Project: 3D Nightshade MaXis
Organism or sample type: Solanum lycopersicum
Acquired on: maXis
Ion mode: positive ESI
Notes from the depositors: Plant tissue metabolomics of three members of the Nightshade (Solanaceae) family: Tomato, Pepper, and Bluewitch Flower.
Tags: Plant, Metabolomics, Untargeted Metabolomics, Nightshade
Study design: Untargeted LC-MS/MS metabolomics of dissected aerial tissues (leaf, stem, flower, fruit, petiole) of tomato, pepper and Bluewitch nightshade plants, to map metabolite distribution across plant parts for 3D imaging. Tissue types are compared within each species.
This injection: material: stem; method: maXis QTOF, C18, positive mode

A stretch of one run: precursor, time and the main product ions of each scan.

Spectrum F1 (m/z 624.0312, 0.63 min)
strong (>30%): 622.0283
medium (5-30%): 540.0047 477.9893
weak (<5%): 624.0312 558.0153 541.0056 475.9921 457.9801 455.9850 415.9703 413.9760 393.9680 373.9629 351.9597 331.9540 291.9353 289.9419 269.9368

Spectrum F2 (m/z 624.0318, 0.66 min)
strong (>30%): 622.0284
medium (5-30%): 540.0054 477.9895
weak (<5%): 624.0326 558.0163 541.0048 475.9909 457.9802 455.9854 415.9696 413.9751 393.9681 351.9598 331.9510 289.9420

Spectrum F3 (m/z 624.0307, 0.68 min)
strong (>30%): 622.0292
medium (5-30%): 540.0046 477.9883
weak (<5%): 624.0330 558.0139 541.0067 475.9915 455.9856 415.9687 413.9751 395.9647 393.9685 353.9526 351.9578 331.9525 291.9379 290.9247 289.9409 269.9373 186.9613

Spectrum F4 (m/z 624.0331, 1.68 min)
strong (>30%): 622.0291
medium (5-30%): 558.0158 540.0051 477.9864
weak (<5%): 624.0325 541.0071 475.9921 457.9819 455.9840 415.9732 413.9756 393.9681 351.9576 331.9533 311.9448 291.9353 290.9246 289.9397

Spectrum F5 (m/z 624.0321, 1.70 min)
strong (>30%): 622.0290
medium (5-30%): 540.0047 477.9865
weak (<5%): 624.0298 558.0155 541.0043 475.9927 455.9862 415.9710 413.9746 393.9678 391.9766 373.9611 351.9601 331.9526 290.9256 289.9418 269.9342

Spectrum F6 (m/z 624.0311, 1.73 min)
strong (>30%): 622.0292
medium (5-30%): 540.0051
weak (<5%): 624.0324 558.0167 541.0065 477.9869 475.9921 457.9803 455.9838 415.9717 413.9751 393.9688 351.9592 331.9511 311.9444 309.9503 289.9414 269.9352

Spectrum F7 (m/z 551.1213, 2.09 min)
strong (>30%): 163.0370
medium (5-30%): 429.0677 412.0603 411.0583 405.0654 393.0474 387.0562 349.0247 237.0108 164.0400 145.0248 135.0441
weak (<5%): 377.0872 359.0609 255.0141 249.0252 231.0142 218.9946

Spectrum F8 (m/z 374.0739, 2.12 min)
strong (>30%): 163.0374
medium (5-30%): 359.0682 273.0273 249.0253 231.0150 218.9933 215.0487 213.0044 197.0402 185.0174 177.0516 164.0405 152.9832 145.0283 135.0430 124.9877 117.0315 105.0326

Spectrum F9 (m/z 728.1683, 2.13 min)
strong (>30%): 377.0823 163.0363
medium (5-30%): 378.0868 374.0682 359.0728 215.0513 197.0389
weak (<5%): 585.1088 429.0700 411.0549 393.0471 355.0988 185.0207 177.0556 164.0433 135.0421

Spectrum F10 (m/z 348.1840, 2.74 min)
strong (>30%): 293.1844 222.1100 123.0427
medium (5-30%): 340.9940 303.0490 294.1849 223.1141 165.0527 137.0556 124.0454 112.1106
weak (<5%): 341.9969 310.2083 304.0534 295.1868 266.1597 239.1436 220.0166 219.0128 201.0046 163.0358 138.0600 129.1364 113.1130

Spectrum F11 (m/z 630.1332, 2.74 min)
strong (>30%): 377.0145 331.0979 303.0481
medium (5-30%): 503.0488 485.0378 419.0256 401.0160 359.0071 347.0676 341.9972 340.9911 332.1034 325.0288 324.0190 304.0518 261.0294 245.0290 219.0150 203.0244 201.0053 185.0084 158.9933 142.9995

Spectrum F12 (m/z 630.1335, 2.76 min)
strong (>30%): 331.0994 303.0468
medium (5-30%): 503.0445 487.0776 485.0370 476.0756 419.0200 401.0201 395.0270 377.0127 359.0041 347.0546 340.9941 334.0628 332.0984 325.0284 324.0238 304.0533 273.0234 270.0352 261.0310 243.0812 219.0123 203.0233 201.0053 185.0084 158.9943 129.0489

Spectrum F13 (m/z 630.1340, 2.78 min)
strong (>30%): 331.0974 303.0476
medium (5-30%): 503.0464 419.0231 401.0066 395.0256 378.0161 377.0170 365.0781 359.0050 341.9957 340.9959 334.0615 325.0287 324.0229 304.0528 261.0316 219.0154 201.0052 185.0119 182.9928 129.0512 98.9736

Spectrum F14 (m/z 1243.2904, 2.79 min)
strong (>30%): 634.1439 633.1405
medium (5-30%): 649.1041 635.1436 331.0981 304.0517 303.0475
weak (<5%): 632.1066 631.0924 629.0458 487.0817 469.0584 347.0631 334.0627 332.0996 305.0487 201.0049 147.0649 129.0527

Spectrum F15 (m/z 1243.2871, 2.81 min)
strong (>30%): 633.1407 303.0477
medium (5-30%): 649.1036 635.1459 634.1439 629.0478 331.0980 304.0507
weak (<5%): 953.1431 952.1459 951.1486 650.1113 632.0983 631.0980 630.1473 630.0497 503.0436 487.0733 476.5749 476.0818 465.0940 419.0243 347.0603 334.0583 332.0992 201.0024 171.0008 129.0519

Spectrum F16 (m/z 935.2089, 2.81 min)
strong (>30%): 303.0480
medium (5-30%): 661.0402 651.1048 649.1046 632.1042 631.0953 503.0440 486.0474 485.0321 476.5706 476.0764 419.0293 401.0128 395.0266 377.0120 347.0626 340.9938 334.0584 304.0502 269.0352 219.0154 201.0038 185.0105 177.0074 158.9929 129.0508
weak (<5%): 479.1075

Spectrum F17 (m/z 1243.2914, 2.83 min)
strong (>30%): 634.1440 633.1398 303.0468
medium (5-30%): 649.1106 635.1445 629.0480 332.1016 331.0972 304.0513
weak (<5%): 951.1439 650.1088 631.1038 630.1304 630.0517 487.0720 485.0380 476.0703 419.0225 378.0170 334.0630 325.0290 305.0453

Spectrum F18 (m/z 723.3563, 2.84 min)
strong (>30%): 293.1836 287.0529 252.1210 222.1101
medium (5-30%): 723.3615 721.3542 720.3590 707.3607 690.3183 689.3156 561.3275 531.3158 457.2302 323.1943 294.1870 223.1130 221.1263 153.0535 123.0414
weak (<5%): 691.3242 513.3066 487.2443 482.2292 251.1363 250.1039 193.0457 165.0531 112.1104

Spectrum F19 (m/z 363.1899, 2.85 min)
strong (>30%): 293.1837 222.1096 153.0527 123.0426
medium (5-30%): 324.1945 323.1972 312.0889 252.1183 223.1126 165.0537 164.0674 154.0560 137.0590 129.1362 124.0444
weak (<5%): 224.1152 112.1104

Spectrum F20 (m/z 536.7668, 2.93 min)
strong (>30%): 528.2625 527.7617 526.7528 457.2041
medium (5-30%): 536.7678 528.7628 527.2541 458.2060 457.7035 456.1976 414.3361 161.1310 112.0738
weak (<5%): 534.7531 529.2707 479.1375 461.7455 456.6980 432.3423 412.3215 361.9880 164.0591 163.0577 163.0381 147.1153 145.1001 133.1004 115.0384

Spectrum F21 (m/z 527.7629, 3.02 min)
strong (>30%): 415.3377 414.3350
medium (5-30%): 527.7614 436.2753 435.2755 433.3521 432.3440 416.3394 325.1131 295.1012 273.2199 259.0771 255.2080 241.0662 193.0479 163.0579 145.0478 133.0472 127.0382 115.0370 112.0744 109.0267 97.0287

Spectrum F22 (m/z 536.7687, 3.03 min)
strong (>30%): 528.2642 527.7630 457.2044
medium (5-30%): 529.2648 528.7641 457.7064 414.3353 161.1302 112.0748
weak (<5%): 536.7634 529.7650 526.7548 519.2427 479.1380 458.7079 458.2046 456.1940 446.7339 435.2747 432.3474 415.3379 273.2180 255.2106 163.0576 159.1147 149.0938 145.0477 133.0493

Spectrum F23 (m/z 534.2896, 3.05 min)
strong (>30%): 528.2634 527.7625 457.2039
medium (5-30%): 528.7631 526.7556 458.2047 457.7060 432.3442 414.3339 255.2078 161.1315 145.0479
weak (<5%): 529.2645 461.7378 456.6983 456.1950 436.2750 435.2731 416.3375 415.3346 273.2182 163.0569 162.1329 149.0936 147.1156 127.0376 115.0386 112.0732

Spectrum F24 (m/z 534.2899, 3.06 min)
strong (>30%): 528.2634 527.7626 457.7062 457.2036
medium (5-30%): 528.7625 527.2490 526.7507 458.2042 435.2713 432.3441 414.3344 273.2216 255.2113 253.1922 185.0392 167.0664 163.0563 161.1306 157.1021 149.0920 145.0480 115.0347 107.0824
weak (<5%): 456.6986 415.3358 325.1028 127.0364 97.0272

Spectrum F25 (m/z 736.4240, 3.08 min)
strong (>30%): 736.4238
weak (<5%): 222.1082

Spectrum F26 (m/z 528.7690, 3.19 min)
strong (>30%): 528.7701
medium (5-30%): 519.7629 457.2015 416.3512 145.0471
weak (<5%): 521.2659 520.7621 520.2613 519.2542 518.7502 463.2513 462.7413 458.2059 457.7033 456.1988 453.7430 417.3502 256.2116 255.2114 163.0563 161.1292 127.0367 115.0396 114.0896

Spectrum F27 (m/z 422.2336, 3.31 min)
strong (>30%): 415.3375 414.3340 412.3178 341.7086 341.2079 340.1989 268.0795 124.0382
medium (5-30%): 413.3223 396.3263 342.7091 342.2067 340.6998 269.0879 250.0690 145.0492 127.0364 109.0273 106.0275 97.0273
weak (<5%): 416.3415 162.1267 146.0503 125.0423 123.0445 99.0436

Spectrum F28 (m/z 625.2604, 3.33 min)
strong (>30%): 623.0314 622.0288
medium (5-30%): 558.0132 541.0074 540.0061 477.9899 413.9755
weak (<5%): 559.0187 542.0138 478.9893 475.9908 457.9827 455.9823 423.0799 415.9698 393.9661 351.9564 333.9485 332.9327 331.9514 329.9512 291.9365 290.9245 289.9416 267.9362 247.9305 245.9350 223.9278

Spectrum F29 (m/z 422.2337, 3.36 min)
strong (>30%): 414.3351 341.2072 268.0792 124.0375
medium (5-30%): 415.3387 413.3232 412.3191 342.2108 341.7083 340.7001 340.1985 269.0823 250.0690 127.0368 106.0273
weak (<5%): 416.3398 396.3236 342.7143 251.0728 208.0563 196.0596 166.0484 162.1250 145.0471 125.0417 115.0364 109.0267 97.0277

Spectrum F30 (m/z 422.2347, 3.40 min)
strong (>30%): 414.3351 341.7086 341.2065 268.0796 124.0378
medium (5-30%): 416.3406 415.3371 413.3242 396.3270 342.2094 340.1980 269.0822 250.0679 127.0396 106.0292 97.0285
weak (<5%): 412.3195 397.3235 362.2173 162.1265 115.0338

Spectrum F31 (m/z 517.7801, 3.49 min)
strong (>30%): 416.3519
medium (5-30%): 417.3548 255.2091 163.0587 145.0482 127.0378 115.0379
weak (<5%): 435.2733 418.3570 398.3391 325.1122 295.1009 273.2195 259.0789 256.2115 241.0684 223.0584 161.1308 133.0487 114.0901 109.0275 97.0278

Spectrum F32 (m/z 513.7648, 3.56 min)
strong (>30%): 513.7634 416.3489
medium (5-30%): 505.2543 504.7612 449.1253 442.7072 442.1985 438.7382 417.3555 414.3345 273.2148 255.2101 163.0570 145.0467 127.0372 115.0375

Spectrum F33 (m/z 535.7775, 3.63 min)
strong (>30%): 535.7780
medium (5-30%): 528.2663 527.7748 527.2756 526.7661 457.7009 457.1992 430.3687 255.2130 140.1415 128.1091

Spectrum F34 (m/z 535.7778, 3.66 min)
strong (>30%): 535.7773
medium (5-30%): 527.2657 526.7731 470.2583 457.7086 457.1944 431.3708 430.3721 161.1283 140.1411
weak (<5%): 416.3426

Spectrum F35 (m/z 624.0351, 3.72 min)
strong (>30%): 622.0283
medium (5-30%): 540.0051
weak (<5%): 624.0341 558.0156 541.0072 477.9874 475.9927 455.9856 415.9709 413.9747 395.9681 393.9682 391.9709 351.9564 331.9526 290.9243 289.9390

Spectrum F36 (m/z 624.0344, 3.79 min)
strong (>30%): 622.0285
medium (5-30%): 540.0046 477.9861
weak (<5%): 624.0317 558.0152 541.0086 478.9894 475.9935 457.9793 455.9880 415.9710 413.9749 393.9687 373.9628 353.9540 351.9596 331.9518 329.9582 290.9230 289.9402 269.9342 248.9768

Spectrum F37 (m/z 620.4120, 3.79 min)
strong (>30%): 540.0038 477.9871
medium (5-30%): 620.4128 559.0171 558.0153 541.0074 475.9902 455.9861 415.9698 413.9757 393.9689 353.9535 351.9589 331.9484 329.9579 292.9209 291.9350 289.9412 287.9430 269.9338 186.9591
weak (<5%): 478.9930 373.9599 352.9397 333.9450 311.9464 274.9298 248.9760

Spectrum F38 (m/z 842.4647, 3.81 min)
strong (>30%): 842.4647

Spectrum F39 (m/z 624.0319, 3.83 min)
strong (>30%): 622.0282
medium (5-30%): 558.0135 540.0042 477.9871
weak (<5%): 624.0326 541.0054 475.9918 457.9811 455.9848 415.9701 413.9749 395.9663 393.9666 373.9594 353.9559 351.9586 331.9524 309.9505 290.9237 289.9397 287.9465 269.9334

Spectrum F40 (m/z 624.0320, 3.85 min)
strong (>30%): 622.0287
medium (5-30%): 540.0033 477.9878
weak (<5%): 624.0333 558.0151 542.0126 541.0065 478.9875 475.9929 457.9819 455.9845 415.9678 413.9756 393.9680 351.9565 331.9527 329.9577 291.9348 290.9236 289.9394 287.9457 269.9342

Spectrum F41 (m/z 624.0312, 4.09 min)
strong (>30%): 622.0287
medium (5-30%): 540.0061 477.9879
weak (<5%): 624.0317 558.0167 541.0074 476.9950 475.9911 457.9845 455.9841 415.9702 413.9753 393.9699 353.9506 351.9583 331.9526 325.1031 289.9394 287.9448 269.9362 267.9406 125.9915

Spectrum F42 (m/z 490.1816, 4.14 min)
strong (>30%): 488.2976
medium (5-30%): 470.2834 413.2650
weak (<5%): 471.2850 414.2636

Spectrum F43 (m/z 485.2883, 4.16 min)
strong (>30%): 470.2888 413.2800 412.2807 337.2488 227.1791 213.1628 131.0813

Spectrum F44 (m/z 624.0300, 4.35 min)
strong (>30%): 622.0284
medium (5-30%): 540.0049
weak (<5%): 624.0316 558.0131 541.0060 477.9859 475.9914 457.9848 455.9841 415.9698 413.9753 393.9696 351.9583 331.9508 289.9420 287.9465

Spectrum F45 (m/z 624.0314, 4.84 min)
strong (>30%): 622.0282
medium (5-30%): 540.0064 477.9882
weak (<5%): 624.0305 558.0153 541.0067 475.9933 457.9796 455.9852 415.9686 413.9737 393.9685 351.9577 331.9494 289.9417 274.9334

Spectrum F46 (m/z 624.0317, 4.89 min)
strong (>30%): 622.0284
medium (5-30%): 540.0045 477.9879
weak (<5%): 624.0332 558.0155 541.0082 475.9921 457.9855 455.9854 415.9712 413.9767 393.9693 373.9625 353.9528 351.9595 333.9472 331.9511 290.9262 289.9405 274.9291 125.9900

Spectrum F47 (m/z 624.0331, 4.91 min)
strong (>30%): 622.0289
medium (5-30%): 540.0046 477.9876 475.9923
weak (<5%): 624.0334 558.0165 541.0108 477.0014 457.9840 455.9886 415.9726 413.9741 395.9637 393.9687 373.9605 351.9572 333.9460 331.9514 290.9265 289.9415 287.9459 274.9323 269.9348 125.9904

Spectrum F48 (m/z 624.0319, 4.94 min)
strong (>30%): 622.0291
medium (5-30%): 558.0165 540.0051 477.9882
weak (<5%): 624.0306 541.0080 493.9991 475.9927 457.9791 455.9877 415.9697 413.9754 393.9685 373.9604 353.9539 351.9571 331.9517 329.9540 291.9367 290.9264 289.9420 269.9328

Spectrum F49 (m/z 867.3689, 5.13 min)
strong (>30%): 453.1661
medium (5-30%): 455.1665 454.1683
weak (<5%): 437.1915

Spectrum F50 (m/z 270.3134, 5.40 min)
strong (>30%): 270.3141
medium (5-30%): 158.1886

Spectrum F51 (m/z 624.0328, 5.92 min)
strong (>30%): 622.0294
medium (5-30%): 540.0049 477.9897
weak (<5%): 624.0332 558.0157 541.0081 475.9905 457.9795 456.9907 455.9867 415.9697 413.9778 393.9700 391.9761 371.9683 353.9557 352.9433 351.9579 331.9549 329.9565 311.9449 290.9214 289.9403
